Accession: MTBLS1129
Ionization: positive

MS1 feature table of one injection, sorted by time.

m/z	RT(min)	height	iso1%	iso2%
563.278	2.95	3.0e4	55	-
346.150	2.95	2.1e4	-	-
514.800	2.95	1.9e4	68	-
433.968	2.95	1.8e4	55	-
448.431	2.95	1.4e4	-	-
626.804	2.95	8.4e3	-	-
621.836	2.95	8.2e3	70	-
578.286	2.95	8.2e3	103	-
709.758	2.95	6.4e3	81	-
345.900	2.95	2.9e4	32	-
442.538	2.95	1.4e4	72	-
691.294	2.95	1.1e4	-	-
682.797	2.95	9.6e3	85	-
599.285	2.95	9.2e3	-	-
473.507	2.95	8.1e3	73	-
411.838	2.95	6.3e3	-	-
571.824	2.95	5.6e3	-	-
535.710	2.95	4.9e3	-	-
218.151	2.95	4.2e3	-	-
434.218	2.96	1.6e4	30	-
584.990	2.96	6.3e3	85	-
516.738	2.96	5.5e3	61	-
571.332	2.96	1.4e4	22	-
438.991	2.96	7.3e3	46	-
571.657	2.97	8.0e3	-	-
272.936	2.97	6.4e3	-	-
438.996	2.97	5.6e3	61	-
322.721	2.97	4.5e3	-	-
257.975	2.97	4.2e3	-	-
564.361	2.97	1.5e4	29	-
569.305	2.97	1.3e4	-	-
606.842	2.97	7.1e3	-	-
572.267	2.97	5.7e3	77	-
381.849	2.98	2.0e4	-	-
734.355	2.98	5.6e3	-	-
956.746	2.98	5.5e3	-	-
382.513	2.98	5.3e3	-	-
237.002	2.98	4.4e3	-	-
468.719	2.98	2.6e4	58	-
648.332	2.98	2.2e4	66	-
917.449	2.98	1.6e4	97	-
524.266	2.98	9.2e3	53	-
375.176	2.98	8.8e3	-	-
390.220	2.98	7.2e3	-	-
276.123	2.98	6.8e3	-	-
375.575	2.98	5.0e3	-	-
619.626	2.98	5.0e3	-	-
464.970	2.98	4.9e3	-	-
637.271	2.98	4.8e3	-	-
957.029	2.98	4.5e3	-	-
637.597	2.98	4.0e3	-	-
405.528	2.99	2.7e4	63	-
468.969	2.99	2.7e4	-	-
624.621	2.99	1.4e4	115	-
440.741	2.99	1.4e4	48	-
607.785	2.99	8.1e3	71	-
375.376	2.99	7.8e3	-	-
469.468	2.99	5.3e3	-	-
478.453	2.99	5.2e3	-	-
478.203	2.99	5.1e3	59	-
956.885	2.99	4.8e3	-	-
837.152	2.99	4.6e3	-	-
956.593	2.99	4.6e3	-	-
318.192	2.99	4.3e3	-	-
619.309	2.99	4.2e3	-	-
465.225	2.99	4.1e3	-	-
654.865	3.00	2.0e4	67	-
436.917	3.00	1.7e4	13	-
664.663	3.00	1.6e4	109	-
183.186	3.00	1.4e4	-	-
304.152	3.00	8.0e3	68	-
432.227	3.00	9.4e3	-	-
455.726	3.00	9.0e3	63	-
449.562	3.00	7.0e3	60	-
872.500	3.00	6.0e3	-	-
576.804	3.01	1.1e4	59	-
617.315	3.01	1.1e4	-	-
328.134	3.01	8.7e3	44	-
273.951	3.01	4.2e3	-	-
373.847	3.01	1.7e4	59	-
333.829	3.01	1.0e4	51	-
508.031	3.01	4.3e3	-	-
316.055	3.02	2.1e4	-	-
198.939	3.02	1.7e4	-	-
188.919	3.02	1.3e4	-	-
280.094	3.02	6.1e3	-	-
352.836	3.02	2.2e4	64	-
502.291	3.02	1.6e4	33	-
528.750	3.02	7.7e3	-	-
560.760	3.02	5.1e3	-	-
457.178	3.03	2.9e4	34	-
305.124	3.03	1.3e4	-	-
448.689	3.03	1.1e4	51	-
475.649	3.03	1.1e4	-	-
467.665	3.03	6.1e3	-	-
438.700	3.03	5.9e3	-	-
896.377	3.03	5.5e3	-	-
912.339	3.03	4.9e3	-	-
743.304	3.03	4.3e3	-	-
414.233	3.03	4.2e3	-	-
